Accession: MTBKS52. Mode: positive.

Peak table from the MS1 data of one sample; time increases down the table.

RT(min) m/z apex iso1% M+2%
12.35 100.968 1.4e1 - -
12.35 117.965 1.3e1 - -
12.35 101.507 7.9e0 - -
12.35 679.359 1.3e1 - -
12.35 112.958 5.1e0 - -
12.37 143.963 3.8e1 - -
12.37 113.019 2.2e1 - -
12.38 184.984 4.4e1 - -
12.38 125.974 9.3e0 - -
12.38 117.938 5.7e0 - -
12.40 101.968 7.1e0 - -
12.41 102.036 5.1e0 - -
12.41 186.963 2.9e1 - -
12.42 144.977 1.2e1 - -
12.43 141.963 4.3e1 - -
12.44 130.968 1.5e1 - -
12.44 139.023 7.1e0 - -
12.44 110.521 5.1e0 - -
12.45 112.966 7.1e0 - -
12.45 159.959 6.1e0 - -
12.46 124.956 1.0e1 - -
12.46 223.982 1.6e1 - -
12.46 109.525 5.3e0 - -
12.48 115.968 2.6e1 - -
12.48 154.971 1.6e1 - -
12.48 101.074 1.1e1 - -
12.48 153.972 9.1e0 - -
12.48 101.020 5.1e0 - -
12.49 480.276 2.0e1 - -
12.49 128.954 1.7e1 - -
12.52 101.511 8.1e0 - -
12.52 124.964 5.1e0 - -
12.52 100.015 1.4e1 - -
12.52 178.988 1.1e1 - -
12.53 113.966 3.5e1 - -
12.54 101.073 1.2e1 - -
12.55 130.970 1.0e1 - -
12.56 145.948 1.7e1 - -
12.56 137.968 1.3e1 - -
12.56 156.995 1.3e1 - -
12.56 112.980 6.2e0 - -
12.57 117.962 1.1e1 - -
12.57 282.889 5.5e0 - -
12.58 143.960 3.3e1 - -
12.58 103.957 6.1e0 - -
12.59 114.975 5.1e0 - -
12.60 241.880 1.7e1 - -
12.60 302.130 1.0e1 - -
12.61 108.021 6.1e0 - -
12.61 207.011 6.0e0 - -
12.62 101.515 1.0e1 - -
12.62 182.190 5.1e0 - -
12.63 301.126 4.7e1 - -
12.63 113.523 5.1e0 - -
12.63 114.018 8.3e0 - -
12.64 149.025 4.3e1 - -
12.64 130.970 1.6e1 - -
12.64 391.244 5.1e0 - -
12.65 182.965 3.0e1 - -
12.65 158.004 1.0e1 - -
12.66 242.873 5.1e0 - -
12.68 101.076 1.3e1 - -
12.68 111.983 9.4e0 - -
12.68 137.967 1.5e1 - -
12.69 158.963 3.6e1 - -
12.69 186.982 2.6e1 - -
12.69 156.984 9.6e0 - -
12.70 250.854 5.1e0 - -
12.71 546.288 7.1e0 - -
12.72 256.903 1.0e1 - -
12.72 124.962 8.1e0 - -
12.72 369.341 5.1e0 - -
12.74 101.014 1.0e1 - -
12.74 140.951 5.3e0 - -
12.74 146.990 5.1e0 - -
12.74 100.015 1.8e1 - -
12.74 139.020 9.1e0 - -
12.75 141.964 4.7e1 - -
12.76 588.311 8.1e0 - -
12.77 128.954 2.2e1 - -
12.77 241.879 2.0e1 - -
12.79 112.971 1.1e1 - -
12.82 143.964 4.0e1 - -
12.82 127.982 5.1e0 - -
12.83 169.973 6.5e0 - -
12.83 112.967 6.1e0 - -
12.84 157.992 6.1e0 - -
12.84 184.982 4.4e1 - -
12.85 110.022 3.0e1 - -
12.86 236.941 9.1e0 - -
12.86 102.130 7.1e0 - -
12.87 114.016 8.1e0 - -
12.87 491.243 6.1e0 - -
12.88 143.962 4.4e1 - -
12.89 140.953 8.2e0 - -
12.90 113.018 3.2e1 - -
12.90 213.886 5.1e0 - -
12.90 100.962 7.1e0 - -
12.90 102.511 6.1e0 - -
12.91 509.244 1.8e1 - -
12.91 156.993 1.0e1 - -
12.91 128.953 8.1e0 - -
12.92 101.077 1.2e1 - -
12.92 130.013 6.1e0 - -
12.92 163.994 5.1e0 - -
12.93 110.024 2.6e1 - -
12.93 102.034 4.6e0 - -
12.94 241.880 1.9e1 - -
12.94 839.450 6.1e0 - -
12.94 126.963 5.1e0 - -
12.95 531.220 2.9e1 - -
12.95 165.986 1.9e1 - -
12.96 186.974 3.4e1 - -
12.97 100.013 1.5e1 - -
12.97 284.906 1.3e1 - -
12.97 101.512 1.1e1 - -
12.98 149.023 9.1e0 - -
12.98 108.024 5.1e0 - -
12.99 531.232 2.7e1 - -
12.99 532.221 8.1e0 - -
13.01 509.246 2.5e1 - -
13.01 142.991 1.7e1 - -
13.02 895.416 1.6e1 - -
13.02 465.188 1.1e1 - -
13.03 178.991 1.0e1 - -
13.04 223.986 1.4e1 - -
13.04 873.422 1.2e1 - -
13.04 108.970 5.1e0 - -
13.05 113.020 2.1e1 - -
13.05 101.074 1.4e1 - -
13.05 890.481 6.1e0 - -
13.05 711.409 6.1e0 - -
13.05 639.121 5.8e0 - -
13.06 184.986 4.4e1 - -
13.06 366.356 1.6e1 - -
13.06 125.976 1.4e1 - -
13.07 301.126 5.1e0 - -
13.08 241.879 1.9e1 - -
13.08 102.037 7.1e0 - -
13.09 149.027 1.3e1 - -
13.09 102.508 5.1e0 - -
13.10 156.987 1.1e1 - -
13.10 140.959 9.6e0 - -
13.10 265.168 7.1e0 - -
13.11 145.954 2.1e1 - -
13.11 163.989 6.1e0 - -
13.12 101.013 8.1e0 - -
13.13 143.964 4.7e1 - -
13.13 113.966 2.7e1 - -
13.13 890.477 1.0e1 - -
13.15 111.524 5.1e1 - -
13.15 113.021 2.4e1 - -
13.15 178.994 7.8e0 - -
13.15 114.013 7.1e0 - -
13.15 466.178 5.1e0 - -
13.16 100.013 1.0e1 - -
13.16 369.321 6.1e0 - -
13.18 101.511 1.1e1 - -
13.19 158.959 2.3e1 - -
13.20 115.968 3.1e1 - -
13.21 128.958 1.3e1 - -
13.21 100.960 6.1e0 - -
13.23 223.985 1.5e1 - -
13.23 178.988 1.1e1 - -
13.24 366.352 1.7e1 - -
13.25 165.982 1.2e1 - -
13.26 114.019 1.1e1 - -
13.26 117.966 1.0e1 - -
13.26 144.970 8.1e0 - -
13.26 101.508 8.1e0 - -
13.27 140.994 3.3e1 - -
13.27 417.222 1.2e1 - -
13.28 101.968 5.1e0 - -
13.28 101.071 1.3e1 - -
13.28 140.960 1.1e1 - -
13.30 337.260 3.6e1 - -
13.30 245.870 1.9e1 - -
13.31 137.970 1.6e1 - -
13.31 153.959 1.2e1 - -
13.31 161.966 5.1e0 - -
13.33 117.961 1.2e1 - -
13.33 171.142 5.1e0 - -
13.34 337.254 3.5e1 - -
13.34 113.967 2.9e1 - -
13.34 313.886 1.8e1 - -
13.34 839.439 1.1e1 - -
13.34 138.986 9.5e0 - -
13.35 186.978 4.3e1 - -
13.35 178.981 6.1e0 - -
13.36 143.961 4.7e1 11 -
13.37 102.513 7.1e0 - -
13.38 101.514 1.1e1 - -
13.38 313.891 9.1e0 - -
13.39 142.989 1.6e1 - -
13.39 138.989 1.1e1 - -
13.40 156.992 1.6e1 - -
13.41 158.958 2.2e1 - -
13.42 113.018 3.7e1 - -
13.42 241.880 1.9e1 - -
13.44 245.874 1.9e1 - -
13.45 113.969 1.7e1 - -
13.45 101.012 9.1e0 - -
13.45 100.958 7.1e0 - -
13.45 139.024 6.1e0 - -
13.47 179.993 7.1e0 - -
13.48 115.969 3.4e1 - -
13.48 182.963 3.2e1 - -
13.48 125.969 1.0e1 - -
13.49 101.078 1.4e1 - -
13.49 144.986 1.1e1 - -
13.50 639.122 9.1e0 - -
13.50 186.979 3.3e1 - -
13.50 340.361 8.1e0 - -
13.51 256.904 1.4e1 - -
13.51 114.021 8.1e0 - -
13.53 111.121 1.1e1 - -
13.53 102.130 7.1e0 - -
13.55 101.510 1.1e1 - -
13.56 195.989 5.8e0 - -
13.56 243.877 4.9e1 14 -
13.57 113.966 1.9e1 - -
13.58 186.974 2.8e1 - -
13.59 457.203 8.1e0 - -
13.60 505.211 4.9e1 - -
13.60 185.987 7.1e0 - -
13.61 531.232 8.1e0 - -
13.61 111.982 6.2e0 - -
13.61 140.997 3.9e1 - -
13.61 142.992 2.0e1 - -
13.61 128.951 7.1e0 - -
13.61 139.023 5.1e0 - -
13.62 117.964 1.3e1 - -
13.62 640.054 1.1e1 - -
13.62 178.987 1.0e1 - -
13.62 114.018 1.0e1 - -
13.62 286.895 9.9e0 - -
13.63 302.965 2.3e1 - -
13.63 100.015 1.7e1 - -
13.64 140.963 7.7e0 - -
13.65 110.020 2.4e1 - -
13.65 137.966 1.4e1 - -
13.65 100.960 7.1e0 - -
13.66 143.961 4.8e1 - -
13.66 506.209 2.4e1 - -
13.66 101.014 9.5e0 - -
13.67 241.879 1.7e1 - -
13.69 270.088 2.7e1 - -
13.69 839.429 2.3e1 57 -
13.69 965.450 1.1e1 - -
13.70 115.966 2.8e1 - -
13.70 271.086 2.7e1 - -
13.70 295.881 5.1e0 - -
13.72 302.971 3.0e1 - -
13.72 113.968 1.9e1 - -
13.72 687.091 7.2e0 - -
13.72 483.239 3.7e1 - -
13.72 541.151 2.8e1 - -
13.73 145.956 2.7e1 - -
13.73 113.016 2.4e1 - -
13.73 313.886 1.1e1 - -
13.74 443.293 5.8e0 - -
13.75 271.086 1.0e1 - -
13.76 186.979 3.5e1 - -
13.77 312.251 5.3e1 - -
13.77 447.218 4.9e1 - -
13.77 156.989 1.4e1 - -
13.78 223.981 1.7e1 - -
13.78 100.017 1.7e1 - -
13.78 101.072 1.3e1 - -
13.78 542.126 6.1e0 - -
13.78 140.997 4.5e1 - -
13.78 483.245 1.9e1 - -
13.78 101.075 1.7e1 - -
13.78 144.978 1.3e1 - -
13.78 101.971 9.7e0 - -
13.78 607.146 5.1e0 - -
13.79 141.958 1.7e1 - -
13.79 112.979 5.1e0 - -
13.80 165.984 1.5e1 - -
13.81 141.983 4.4e1 - -
13.83 182.966 2.8e1 - -
13.83 100.959 7.1e0 - -
13.84 137.974 6.1e0 - -
13.84 102.035 5.1e0 - -
13.86 487.309 1.0e1 - -
13.87 113.018 3.4e1 - -
13.87 178.983 7.7e0 - -
13.88 117.963 1.6e1 - -
13.89 165.987 1.6e1 - -
13.89 246.870 7.9e0 - -
13.89 478.409 5.1e0 - -
13.89 188.978 5.1e0 - -
13.89 140.997 4.0e1 - -
13.89 102.131 9.1e0 - -
13.89 355.272 9.1e0 - -
13.89 646.566 6.1e0 - -
13.90 839.438 2.2e1 - -
13.91 112.580 5.1e0 - -
13.91 632.544 5.1e0 - -
13.92 111.525 5.3e1 - -
13.92 295.884 5.1e0 - -
13.93 245.874 2.5e1 - -
13.93 144.988 1.1e1 - -
13.94 149.025 1.0e1 - -
13.94 592.554 6.3e0 - -
13.94 243.873 3.8e1 - -
13.94 286.894 1.2e1 - -
13.95 562.492 6.1e0 - -
13.95 634.587 5.1e0 - -
13.96 619.377 8.1e0 - -
13.96 112.964 7.1e0 - -
13.96 102.133 6.1e0 - -
13.96 139.029 6.1e0 - -
13.96 554.523 5.8e0 - -
13.97 140.993 3.2e1 - -
13.97 570.413 1.2e1 - -
13.97 137.969 1.1e1 - -
13.98 443.281 1.2e1 - -
13.98 286.888 1.1e1 - -
14.00 114.016 1.2e1 - -
14.00 355.264 7.1e0 - -
14.00 183.961 6.1e0 - -
14.00 112.520 3.4e1 - -
14.01 570.421 1.4e1 - -
14.01 620.378 5.1e0 - -
14.02 141.955 2.1e1 - -
14.02 142.987 1.7e1 - -
14.02 149.016 9.1e0 - -
14.02 128.959 7.1e0 - -
14.03 141.988 3.5e1 - -
14.03 182.968 2.5e1 - -
14.04 100.018 1.6e1 - -
14.04 526.376 1.2e1 - -
14.04 101.513 9.1e0 - -
14.05 186.973 2.9e1 - -
14.05 117.959 1.0e1 - -
14.05 145.962 2.3e1 - -
14.05 861.428 1.1e1 - -
14.06 895.334 1.5e1 - -
14.06 144.984 1.4e1 - -
14.06 244.880 1.2e1 - -
14.06 140.963 1.0e1 - -
14.06 594.555 8.1e0 - -
14.07 284.903 2.6e1 - -
14.07 840.421 1.4e1 - -
14.07 648.566 1.4e1 - -
14.09 100.014 2.0e1 - -
14.10 113.967 1.6e1 - -
14.10 110.020 1.4e1 - -
14.10 256.910 1.0e1 - -
14.10 751.436 7.9e0 - -
14.10 100.963 9.8e0 - -
14.10 113.525 5.1e0 - -
14.11 137.971 1.2e1 - -
14.11 592.534 1.0e1 - -
14.11 520.449 5.1e0 - -
14.12 440.400 9.1e0 - -
14.12 103.961 6.1e0 - -
14.13 355.265 2.6e1 - -
14.13 158.963 1.6e1 - -
14.13 114.015 1.1e1 - -
14.13 313.888 8.8e0 - -
14.14 112.522 3.6e1 - -
14.14 352.306 1.8e1 - -
14.14 286.884 1.3e1 - -
14.14 897.315 1.2e1 - -
14.15 839.414 2.2e1 - -
14.15 422.354 1.9e1 - -
14.15 861.385 1.4e1 - -
14.16 141.984 4.7e1 - -
14.16 145.957 2.9e1 - -
14.16 241.875 1.2e1 - -
14.17 622.560 6.1e0 - -
14.18 138.978 1.2e1 - -
14.18 101.015 1.0e1 - -
14.18 632.560 1.0e1 - -
14.19 337.133 3.0e1 - -
14.19 128.960 7.1e0 - -
14.19 110.961 5.1e0 - -
14.20 186.973 3.2e1 - -
14.20 223.985 2.2e1 - -
14.20 100.017 2.0e1 - -
14.21 137.962 9.1e0 - -
14.21 188.974 6.1e0 - -
14.21 293.873 6.1e0 - -
14.21 438.351 8.1e0 - -
14.22 156.988 1.6e1 - -
14.22 658.564 8.6e0 - -
14.23 550.371 9.9e0 - -
14.24 145.958 3.1e1 - -
14.24 610.578 7.0e0 - -
14.25 243.880 4.9e1 - -
14.25 182.963 2.7e1 - -
14.26 712.423 1.5e1 - -
14.26 735.415 9.1e0 - -
14.26 568.542 9.1e0 - -
14.27 142.989 2.1e1 - -
14.27 862.414 8.1e0 - -
14.27 598.418 7.1e0 - -
14.27 655.601 5.1e0 - -
